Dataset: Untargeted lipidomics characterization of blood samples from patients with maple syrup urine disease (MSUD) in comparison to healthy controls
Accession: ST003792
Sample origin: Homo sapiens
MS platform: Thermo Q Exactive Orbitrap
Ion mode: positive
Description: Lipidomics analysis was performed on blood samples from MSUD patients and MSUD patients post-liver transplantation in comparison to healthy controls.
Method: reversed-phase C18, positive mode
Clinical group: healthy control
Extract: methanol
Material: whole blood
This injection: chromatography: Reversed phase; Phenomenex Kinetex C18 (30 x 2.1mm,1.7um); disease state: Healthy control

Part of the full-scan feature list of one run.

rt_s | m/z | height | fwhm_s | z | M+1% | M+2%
148 | 834.5281 | 1.4e5 | 5 | - | - | -
148 | 520.4356 | 1.1e5 | 14 | - | - | -
148 | 848.5794 | 1.0e5 | 10 | - | - | -
148 | 1353.8584 | 9.3e4 | 5 | - | - | -
148 | 275.1640 | 7.2e4 | 6 | - | - | -
148 | 806.5315 | 6.9e4 | 9 | - | - | -
148 | 335.2214 | 5.1e4 | 5 | - | - | -
148 | 284.3309 | 4.4e4 | 22 | - | - | -
148 | 199.1803 | 4.1e4 | 15 | - | - | -
149 | 860.6464 | 3.8e5 | 10 | 1 | 47 | -
149 | 790.5923 | 3.6e5 | 9 | 1 | 49 | -
149 | 869.6745 | 3.5e5 | 6 | 1 | 54 | -
149 | 815.6618 | 3.4e5 | 6 | 1 | 55 | -
149 | 668.5458 | 2.9e5 | 6 | 1 | 43 | -
149 | 878.5724 | 2.7e5 | 6 | - | - | -
149 | 157.1699 | 1.8e5 | 74 | - | - | -
149 | 371.1011 | 1.7e5 | 8 | - | - | -
149 | 850.5934 | 1.3e5 | 8 | 1 | 55 | -
149 | 683.5555 | 1.1e5 | 6 | - | - | -
149 | 709.5706 | 9.4e4 | 6 | - | - | -
149 | 1415.7493 | 7.3e4 | 6 | - | - | -
149 | 158.1539 | 4.8e4 | 97 | - | - | -
149 | 225.1960 | 4.3e4 | 32 | - | - | -
149 | 342.3364 | 4.0e4 | 6 | - | - | -
149 | 241.0858 | 3.6e4 | 8 | - | - | -
151 | 786.5255 | 2.9e5 | 6 | 1 | 57 | -
151 | 728.5211 | 2.1e5 | 5 | - | - | -
151 | 872.6358 | 1.4e5 | 9 | 1 | 52 | -
151 | 601.5184 | 1.1e5 | 4 | - | - | -
151 | 752.5205 | 8.7e4 | 10 | - | - | -
151 | 710.5124 | 6.7e4 | 13 | - | - | -
151 | 284.9721 | 6.6e4 | 37 | - | - | -
151 | 898.6522 | 4.5e4 | 6 | - | - | -
151 | 245.1412 | 3.1e4 | 13 | - | - | -
152 | 813.6471 | 3.9e5 | 9 | - | - | -
152 | 812.5780 | 3.2e5 | 8 | 1 | 50 | -
152 | 664.4904 | 3.2e5 | 6 | - | - | -
152 | 823.5656 | 2.5e5 | 18 | - | - | -
152 | 718.5334 | 2.5e5 | 8 | - | - | -
152 | 748.5497 | 2.4e5 | 9 | - | - | -
152 | 678.6007 | 2.4e5 | 6 | 1 | 43 | -
152 | 553.1973 | 2.0e5 | 4 | - | - | -
152 | 155.1542 | 1.5e5 | 88 | - | - | -
152 | 803.6570 | 1.5e5 | 6 | - | - | -
152 | 660.5920 | 1.0e5 | 5 | - | - | -
152 | 640.5122 | 8.9e4 | 6 | - | - | -
152 | 707.5586 | 7.1e4 | 6 | - | - | -
153 | 851.6613 | 1.5e5 | 5 | - | - | -
153 | 862.6611 | 1.1e5 | 9 | - | - | -
154 | 778.5366 | 2.4e5 | 9 | 1 | 45 | -
154 | 555.4407 | 1.4e5 | 6 | 1 | 46 | -
154 | 768.5958 | 4.3e4 | 6 | - | - | -
154 | 246.1698 | 3.6e4 | 9 | - | - | -
156 | 804.5529 | 4.0e5 | 6 | - | - | -
156 | 366.3728 | 3.7e5 | 8 | 1 | 25 | -
156 | 762.5621 | 2.9e5 | 9 | 1 | 59 | -
156 | 676.5880 | 1.8e5 | 6 | - | - | -
156 | 810.6007 | 1.6e5 | 14 | 1 | 63 | -
156 | 769.6080 | 1.2e5 | 6 | - | - | -
156 | 341.3047 | 1.1e5 | 5 | - | - | -
156 | 659.5126 | 5.8e4 | 23 | - | - | -
156 | 902.6781 | 5.3e4 | 11 | - | - | -
157 | 505.3997 | 3.8e5 | 5 | - | - | -
157 | 747.5996 | 3.3e5 | 4 | - | - | -
157 | 826.5575 | 2.1e5 | 8 | - | - | -
157 | 534.4516 | 1.8e5 | 5 | - | - | -
157 | 796.6282 | 1.3e5 | 9 | - | - | -
157 | 952.7415 | 9.9e4 | 9 | - | - | -
157 | 950.7263 | 7.4e4 | 13 | - | - | -
157 | 751.5479 | 7.0e4 | 10 | - | - | -
157 | 794.6108 | 6.7e4 | 5 | - | - | -
157 | 849.6463 | 6.7e4 | 11 | - | - | -
157 | 976.7421 | 6.5e4 | 13 | - | - | -
157 | 183.1015 | 4.0e4 | 13 | - | - | -
157 | 833.7000 | 4.0e4 | 5 | - | - | -
157 | 170.1732 | 2.9e4 | 8 | - | - | -
158 | 551.5030 | 2.5e5 | 6 | - | - | -
158 | 745.5849 | 1.3e5 | 6 | - | - | -
158 | 816.6098 | 8.0e4 | 8 | - | - | -
158 | 615.4858 | 5.5e4 | 24 | - | - | -
158 | 228.2322 | 3.5e4 | 18 | - | - | -
160 | 675.4965 | 3.5e5 | 4 | 1 | 45 | -
160 | 856.5844 | 1.5e5 | 9 | - | - | -
160 | 841.6791 | 8.4e4 | 10 | - | - | -
160 | 530.9812 | 3.6e4 | 8 | - | - | -
161 | 626.2149 | 2.3e5 | 6 | - | - | -
161 | 853.6772 | 1.7e5 | 6 | 1 | 67 | -
161 | 264.2683 | 9.4e4 | 9 | - | - | -
162 | 738.5055 | 3.3e5 | 9 | - | - | -
162 | 727.5668 | 2.7e5 | 6 | - | - | -
162 | 606.5516 | 2.1e5 | 8 | - | - | -
162 | 700.5264 | 8.0e4 | 5 | - | - | -
162 | 159.1128 | 7.2e4 | 104 | - | - | -
162 | 184.0774 | 6.4e4 | 5 | - | - | -
163 | 657.2333 | 4.0e5 | 10 | - | - | -
163 | 866.6323 | 3.7e5 | 9 | - | - | -
163 | 805.6171 | 3.2e5 | 8 | - | - | -
163 | 676.2330 | 3.1e5 | 6 | - | - | -
163 | 932.7175 | 2.7e5 | 9 | - | - | -
163 | 461.3619 | 2.2e5 | 9 | - | - | -
163 | 420.3315 | 5.4e4 | 15 | - | - | -
163 | 685.2013 | 4.8e4 | 10 | - | - | -
165 | 934.7316 | 2.9e5 | 13 | 1 | 73 | -
165 | 820.5238 | 2.3e5 | 5 | - | - | -
165 | 124.9999 | 2.2e5 | 29 | - | - | -
165 | 960.7483 | 1.6e5 | 12 | - | - | -
165 | 802.5585 | 1.2e5 | 5 | - | - | -
165 | 728.5567 | 1.2e5 | 6 | - | - | -
165 | 260.1167 | 6.9e4 | 14 | - | - | -
165 | 172.1525 | 5.7e4 | 149 | - | - | -
166 | 1453.1116 | 3.1e5 | 9 | - | - | -
166 | 962.7633 | 3.0e5 | 6 | - | - | -
166 | 579.5331 | 1.4e5 | 8 | - | - | -
167 | 739.5099 | 2.0e5 | 9 | - | - | -
167 | 196.1433 | 1.9e5 | 5 | - | - | -
167 | 652.5502 | 1.6e5 | 11 | - | - | -
167 | 686.5552 | 1.2e5 | 9 | - | - | -
168 | 720.6047 | 3.6e5 | 6 | - | - | -
168 | 659.5383 | 1.6e5 | 6 | - | - | -
170 | 780.6330 | 1.4e5 | 10 | - | - | -
170 | 663.6099 | 1.2e5 | 6 | - | - | -
170 | 193.1433 | 5.0e4 | 6 | - | - | -
171 | 1452.0923 | 3.2e5 | 7 | - | - | -
171 | 730.5413 | 2.7e5 | 5 | - | - | -
171 | 1327.8556 | 1.3e5 | 6 | - | - | -
171 | 184.0677 | 8.6e4 | 13 | - | - | -
171 | 153.0909 | 4.2e4 | 20 | - | - | -
173 | 868.6529 | 2.9e5 | 7 | - | - | -
173 | 627.5322 | 2.2e5 | 5 | - | - | -
173 | 728.6021 | 1.2e5 | 5 | - | - | -
175 | 651.5341 | 3.4e5 | 5 | - | - | -
175 | 740.5552 | 3.2e5 | 4 | - | - | -
175 | 801.6480 | 3.2e5 | 5 | - | - | -
175 | 668.6173 | 2.7e5 | 5 | - | - | -
175 | 429.3727 | 2.2e5 | 4 | - | - | -
176 | 848.6883 | 2.4e5 | 11 | - | - | -
176 | 892.7212 | 2.1e5 | 20 | 1 | 67 | -
176 | 632.5254 | 1.3e5 | 5 | - | - | -
177 | 197.1510 | 3.3e5 | 7 | - | - | -
177 | 854.6737 | 1.3e5 | 6 | - | - | -
177 | 659.5112 | 5.9e4 | 9 | - | - | -
178 | 774.5407 | 3.3e5 | 11 | - | - | -
178 | 864.6461 | 2.8e5 | 5 | - | - | -
178 | 282.2790 | 2.0e5 | 6 | - | - | -
178 | 823.6030 | 6.8e4 | 6 | - | - | -
180 | 916.7227 | 2.8e5 | 9 | 1 | 43 | -
180 | 710.5684 | 2.2e5 | 9 | - | - | -
180 | 804.5876 | 2.2e5 | 5 | - | - | -
180 | 869.7212 | 2.1e5 | 8 | - | - | -
180 | 327.0082 | 1.1e5 | 118 | - | - | -
180 | 942.7399 | 8.6e4 | 10 | - | - | -
180 | 239.1486 | 8.3e4 | 9 | - | - | -
181 | 944.7542 | 3.3e5 | 14 | 1 | 57 | -
181 | 755.6281 | 2.5e5 | 11 | - | - | -
181 | 961.7813 | 2.3e5 | 10 | - | - | -
181 | 874.6650 | 1.3e5 | 8 | - | - | -
181 | 794.6483 | 8.6e4 | 6 | - | - | -
181 | 737.5891 | 6.9e4 | 9 | - | - | -
182 | 1361.8597 | 3.2e5 | 8 | - | - | -
182 | 1365.8972 | 2.3e5 | 8 | - | - | -
182 | 849.7005 | 2.0e5 | 13 | - | - | -
182 | 660.5543 | 1.8e5 | 5 | - | - | -
182 | 843.7048 | 8.1e4 | 9 | - | - | -
182 | 950.7938 | 8.0e4 | 9 | - | - | -
183 | 825.6197 | 2.6e5 | 8 | 1 | 71 | -
183 | 895.6722 | 1.7e5 | 8 | 1 | 76 | -
183 | 337.2735 | 1.6e5 | 8 | - | - | -
183 | 770.6485 | 1.4e5 | 5 | - | - | -
183 | 226.1201 | 1.2e5 | 23 | - | - | -
183 | 895.7398 | 1.1e5 | 18 | - | - | -
185 | 796.6692 | 2.2e5 | 6 | - | - | -
185 | 350.3262 | 8.0e4 | 16 | - | - | -
186 | 936.7453 | 1.0e5 | 13 | - | - | -
187 | 848.6950 | 2.1e5 | 13 | - | - | -
187 | 894.7373 | 1.8e5 | 11 | - | - | -
187 | 724.6079 | 1.7e5 | 9 | - | - | -
187 | 726.6236 | 1.2e5 | 10 | - | - | -
187 | 779.6579 | 1.0e5 | 5 | - | - | -
187 | 429.2399 | 9.0e4 | 13 | - | - | -
187 | 225.1082 | 7.9e4 | 15 | - | - | -
187 | 433.0048 | 7.6e4 | 10 | - | - | -
187 | 300.9461 | 7.3e4 | 8 | - | - | -
188 | 540.5352 | 1.6e5 | 8 | - | - | -
188 | 329.0052 | 1.0e5 | 120 | - | - | -
188 | 464.9528 | 6.8e4 | 54 | - | - | -
190 | 752.6369 | 3.5e5 | 4 | - | - | -
190 | 988.7727 | 1.7e5 | 6 | - | - | -
190 | 901.7308 | 1.1e5 | 8 | - | - | -
190 | 682.5474 | 9.9e4 | 45 | - | - | -
190 | 615.4871 | 8.2e4 | 18 | - | - | -
190 | 231.1590 | 6.7e4 | 9 | - | - | -
191 | 664.6228 | 2.1e5 | 5 | - | - | -
191 | 926.7434 | 1.3e5 | 8 | - | - | -
191 | 159.1129 | 6.4e4 | 33 | - | - | -
192 | 919.7747 | 3.7e5 | 6 | - | - | -
192 | 701.5481 | 3.7e5 | 8 | - | - | -
192 | 948.7795 | 3.3e5 | 5 | - | - | -
192 | 909.7144 | 3.1e5 | 9 | 1 | 58 | -
192 | 925.6876 | 3.0e5 | 5 | 1 | 61 | -
192 | 717.5213 | 2.3e5 | 6 | - | - | -
192 | 712.6232 | 2.1e5 | 8 | - | - | -
192 | 394.3527 | 1.8e5 | 55 | - | - | -
192 | 883.6954 | 1.6e5 | 4 | - | - | -
192 | 213.1485 | 1.5e5 | 9 | - | - | -
192 | 341.3050 | 1.4e5 | 10 | - | - | -
192 | 550.4680 | 1.0e5 | 55 | - | - | -
192 | 972.7851 | 9.9e4 | 6 | - | - | -
192 | 303.2318 | 7.7e4 | 5 | - | - | -
193 | 806.6876 | 3.2e5 | 5 | - | - | -
193 | 917.7574 | 2.3e5 | 8 | - | - | -
193 | 885.7128 | 1.8e5 | 5 | - | - | -
193 | 950.7965 | 1.3e5 | 6 | - | - | -
193 | 923.6711 | 1.2e5 | 9 | - | - | -
193 | 202.0924 | 9.1e4 | 33 | - | - | -
195 | 871.7380 | 3.5e5 | 5 | - | - | -
195 | 918.7740 | 3.1e5 | 8 | - | - | -
195 | 882.7261 | 2.5e5 | 6 | - | - | -
195 | 943.7719 | 2.4e5 | 6 | - | - | -
195 | 971.8035 | 1.9e5 | 11 | - | - | -
195 | 891.7432 | 1.7e5 | 10 | - | - | -
195 | 449.3373 | 1.6e5 | 16 | - | - | -
196 | 973.8213 | 2.5e5 | 5 | - | - | -
196 | 990.8681 | 2.2e5 | 5 | - | - | -
196 | 962.8367 | 1.6e5 | 6 | - | - | -
196 | 916.7574 | 1.5e5 | 6 | - | - | -
196 | 795.6872 | 1.3e5 | 6 | - | - | -
196 | 723.7329 | 1.2e5 | 5 | - | - | -
196 | 820.7005 | 1.0e5 | 9 | - | - | -
197 | 642.6027 | 3.3e5 | 4 | - | - | -
197 | 263.1702 | 3.3e5 | 43 | - | - | -
197 | 184.0818 | 3.0e5 | 28 | - | - | -
197 | 848.7331 | 2.7e5 | 9 | 1 | 66 | -
197 | 974.8400 | 2.5e5 | 9 | 1 | 65 | -
197 | 661.5550 | 2.5e5 | 6 | - | - | -
197 | 808.7006 | 1.8e5 | 9 | 1 | 58 | -
197 | 988.8531 | 1.7e5 | 10 | 1 | 58 | -
197 | 894.7734 | 1.6e5 | 6 | - | - | -
197 | 217.1045 | 1.4e5 | 11 | - | - | -
197 | 1002.8687 | 1.3e5 | 8 | - | - | -
197 | 269.1860 | 1.0e5 | 118 | - | - | -
197 | 868.7096 | 8.4e4 | 8 | - | - | -
199 | 884.7375 | 3.1e5 | 6 | 1 | 51 | -
199 | 850.7480 | 2.3e5 | 9 | 1 | 51 | -
199 | 958.8035 | 1.5e5 | 6 | 1 | 81 | -
199 | 464.3735 | 1.5e5 | 24 | - | - | -
199 | 847.7250 | 1.2e5 | 6 | - | - | -
199 | 200.0593 | 7.7e4 | 43 | - | - | -
199 | 260.1170 | 7.4e4 | 19 | - | - | -
199 | 342.3367 | 7.1e4 | 18 | - | - | -
199 | 366.9757 | 6.0e4 | 15 | - | - | -
200 | 927.7750 | 3.1e5 | 4 | - | - | -
200 | 703.5414 | 2.9e5 | 9 | - | - | -
200 | 203.1127 | 2.4e5 | 36 | - | - | -
200 | 458.4204 | 2.3e5 | 32 | - | - | -
200 | 960.8198 | 2.0e5 | 8 | 1 | 58 | -
200 | 243.2108 | 1.5e5 | 5 | - | - | -
200 | 147.1168 | 1.4e5 | 5 | - | - | -
200 | 534.4515 | 9.6e4 | 23 | - | - | -
200 | 751.5631 | 8.4e4 | 29 | - | - | -
200 | 368.4251 | 6.9e4 | 20 | - | - | -
201 | 161.1325 | 2.4e5 | 6 | - | - | -
201 | 970.8451 | 1.9e5 | 6 | - | - | -
201 | 175.1482 | 1.3e5 | 5 | - | - | -
201 | 448.9785 | 8.9e4 | 69 | - | - | -
201 | 812.6721 | 8.4e4 | 10 | - | - | -
202 | 903.7815 | 3.3e5 | 8 | - | - | -
202 | 946.8435 | 3.1e5 | 8 | 1 | 63 | -
202 | 893.7229 | 2.3e5 | 8 | 1 | 67 | -
202 | 686.6401 | 2.0e5 | 5 | - | - | -
202 | 233.2265 | 1.0e5 | 8 | - | - | -
202 | 938.7799 | 1.0e5 | 5 | - | - | -
204 | 876.7657 | 3.9e5 | 9 | 1 | 67 | -
204 | 933.8284 | 2.4e5 | 9 | - | - | -
204 | 551.5035 | 2.2e5 | 5 | - | - | -
204 | 601.5188 | 2.2e5 | 5 | 1 | 57 | -
204 | 905.7979 | 2.0e5 | 8 | - | - | -
204 | 909.6939 | 2.0e5 | 6 | - | - | -
204 | 575.5034 | 1.3e5 | 6 | - | - | -
204 | 940.7977 | 1.2e5 | 6 | - | - | -
204 | 913.7221 | 1.2e5 | 5 | - | - | -
205 | 974.8737 | 4.0e5 | 6 | 1 | 67 | 24
205 | 902.7819 | 2.2e5 | 12 | - | - | -
205 | 906.8124 | 2.1e5 | 6 | 1 | 60 | -
205 | 385.3471 | 1.5e5 | 14 | - | - | -
205 | 439.3821 | 9.6e4 | 41 | - | - | -
205 | 273.1672 | 8.0e4 | 20 | - | - | -
206 | 429.3728 | 3.4e5 | 9 | - | - | -
206 | 957.8274 | 2.2e5 | 10 | - | - | -
206 | 986.8748 | 2.0e5 | 6 | 1 | 56 | -
206 | 942.8108 | 1.2e5 | 10 | 1 | 81 | -
206 | 1000.8897 | 1.2e5 | 5 | - | - | -
206 | 163.0754 | 4.2e4 | 6 | - | - | -
207 | 413.2660 | 9.8e4 | 33 | - | - | -
209 | 830.7228 | 3.9e5 | 8 | - | - | -
209 | 479.3927 | 3.9e5 | 42 | 1 | 22 | -
209 | 167.0341 | 9.7e4 | 112 | - | - | -
209 | 344.2257 | 6.5e4 | 15 | - | - | -
209 | 516.2084 | 6.4e4 | 9 | - | - | -
209 | 238.0931 | 6.0e4 | 10 | - | - | -
209 | 429.2401 | 6.0e4 | 8 | - | - | -
209 | 358.2411 | 5.8e4 | 6 | - | - | -
209 | 181.1699 | 5.6e4 | 8 | - | - | -
209 | 450.3578 | 5.4e4 | 6 | - | - | -
209 | 459.4242 | 4.8e4 | 6 | - | - | -
209 | 1002.9035 | 4.8e4 | 5 | - | - | -
210 | 506.4209 | 2.8e5 | 41 | - | - | -
210 | 857.7429 | 2.8e5 | 4 | - | - | -
211 | 882.7572 | 3.1e5 | 10 | 1 | 49 | -
211 | 799.6756 | 2.7e5 | 5 | - | - | -
211 | 495.4408 | 2.5e5 | 4 | - | - | -
211 | 226.2167 | 1.2e5 | 113 | - | - | -
211 | 363.2532 | 1.1e5 | 96 | - | - | -
211 | 158.1541 | 7.9e4 | 120 | - | - | -
211 | 316.3210 | 7.5e4 | 18 | - | - | -
211 | 153.0912 | 5.6e4 | 90 | - | - | -
213 | 547.4716 | 2.9e5 | 4 | - | - | -
213 | 520.4361 | 2.9e5 | 23 | - | - | -
213 | 521.4570 | 2.8e5 | 5 | - | - | -
213 | 573.4870 | 2.8e5 | 6 | - | - | -
213 | 167.1545 | 2.8e5 | 104 | - | - | -
213 | 438.3790 | 2.7e5 | 62 | - | - | -
213 | 908.7700 | 2.5e5 | 9 | - | - | -
213 | 197.2013 | 2.3e5 | 108 | - | - | -
213 | 284.9724 | 2.1e5 | 50 | - | - | -
213 | 764.5743 | 2.1e5 | 24 | 1 | 45 | -
213 | 393.2900 | 1.9e5 | 95 | - | - | -
213 | 198.1854 | 1.7e5 | 98 | - | - | -
213 | 184.1697 | 1.6e5 | 110 | - | - | -
213 | 638.5200 | 1.2e5 | 18 | - | - | -
213 | 726.5719 | 9.8e4 | 58 | - | - | -
213 | 156.1385 | 9.6e4 | 106 | - | - | -
213 | 171.1019 | 8.5e4 | 96 | - | - | -
213 | 198.1491 | 7.1e4 | 87 | - | - | -
213 | 240.2324 | 6.8e4 | 11 | - | - | -
213 | 705.5838 | 5.1e4 | 20 | - | - | -
214 | 523.4724 | 3.8e5 | 6 | - | - | -
214 | 526.4312 | 3.5e5 | 50 | - | - | -
214 | 209.0810 | 3.2e5 | 107 | - | - | -
214 | 141.1387 | 2.9e5 | 100 | - | - | -
214 | 614.4834 | 2.4e5 | 55 | - | - | -
214 | 170.1541 | 2.3e5 | 107 | - | - | -
214 | 152.1435 | 2.2e5 | 86 | - | - | -
214 | 843.6808 | 1.9e5 | 5 | - | - | -
214 | 658.5094 | 1.8e5 | 115 | - | - | -
214 | 140.1264 | 1.5e5 | 96 | - | - | -
214 | 339.3454 | 1.4e5 | 89 | - | - | -
214 | 507.4244 | 1.2e5 | 36 | - | - | -
214 | 594.4938 | 1.1e5 | 61 | - | - | -
214 | 571.4605 | 8.9e4 | 48 | - | - | -
214 | 415.2117 | 8.8e4 | 84 | - | - | -
214 | 790.5893 | 8.5e4 | 37 | - | - | -
214 | 313.2737 | 8.4e4 | 37 | - | - | -
214 | 448.3507 | 8.4e4 | 50 | - | - | -
214 | 168.1748 | 7.7e4 | 36 | - | - | -
214 | 137.0963 | 7.0e4 | 85 | - | - | -
214 | 159.0418 | 6.9e4 | 20 | - | - | -
214 | 783.5719 | 5.6e4 | 23 | - | - | -
214 | 246.1701 | 5.6e4 | 22 | - | - | -
214 | 209.2015 | 4.2e4 | 86 | - | - | -
215 | 970.8765 | 3.9e5 | 6 | - | - | -
215 | 136.1122 | 1.5e5 | 33 | - | - | -
215 | 212.2011 | 1.3e5 | 97 | - | - | -
215 | 179.0637 | 1.2e5 | 11 | - | - | -
215 | 154.1592 | 9.1e4 | 84 | - | - | -
215 | 537.1658 | 8.9e4 | 14 | - | - | -
215 | 508.4572 | 8.6e4 | 14 | - | - | -
215 | 170.1734 | 8.5e4 | 91 | - | - | -
215 | 184.1891 | 7.7e4 | 86 | - | - | -
215 | 227.2007 | 7.6e4 | 53 | - | - | -
215 | 227.1279 | 7.2e4 | 24 | - | - | -
215 | 196.1333 | 7.1e4 | 28 | - | - | -
215 | 611.1847 | 6.8e4 | 11 | - | - | -
215 | 339.2892 | 6.6e4 | 5 | - | - | -
215 | 231.1593 | 5.8e4 | 82 | - | - | -
216 | 161.1324 | 3.6e5 | 9 | - | - | -
216 | 984.8914 | 3.1e5 | 5 | - | - | -
216 | 243.2107 | 2.6e5 | 6 | - | - | -
216 | 147.1168 | 2.4e5 | 6 | - | - | -
216 | 543.4559 | 2.2e5 | 40 | 1 | 39 | -
216 | 169.0861 | 1.1e5 | 102 | - | - | -
216 | 172.1333 | 8.7e4 | 106 | - | - | -
216 | 405.3001 | 8.1e4 | 101 | - | - | -
216 | 333.2999 | 6.8e4 | 24 | - | - | -
216 | 462.4154 | 4.9e4 | 18 | - | - | -
216 | 420.4045 | 4.6e4 | 12 | - | - | -
216 | 182.1904 | 4.4e4 | 24 | - | - | -
218 | 986.9088 | 3.6e5 | 5 | - | - | -
218 | 252.2280 | 2.6e5 | 9 | - | - | -
218 | 855.7404 | 2.1e5 | 10 | - | - | -
218 | 266.2436 | 2.1e5 | 6 | - | - | -
218 | 238.2123 | 2.0e5 | 6 | - | - | -
218 | 472.4360 | 1.8e5 | 15 | - | - | -
218 | 343.2957 | 1.6e5 | 83 | - | - | -
218 | 473.3771 | 1.6e5 | 11 | - | - | -
218 | 166.1592 | 1.6e5 | 88 | - | - | -
218 | 464.3165 | 1.5e5 | 37 | 1 | 41 | -
218 | 215.1794 | 1.2e5 | 5 | - | - | -
218 | 521.4394 | 1.2e5 | 32 | - | - | -
218 | 615.4865 | 1.1e5 | 14 | - | - | -
218 | 247.2419 | 9.8e4 | 5 | - | - | -
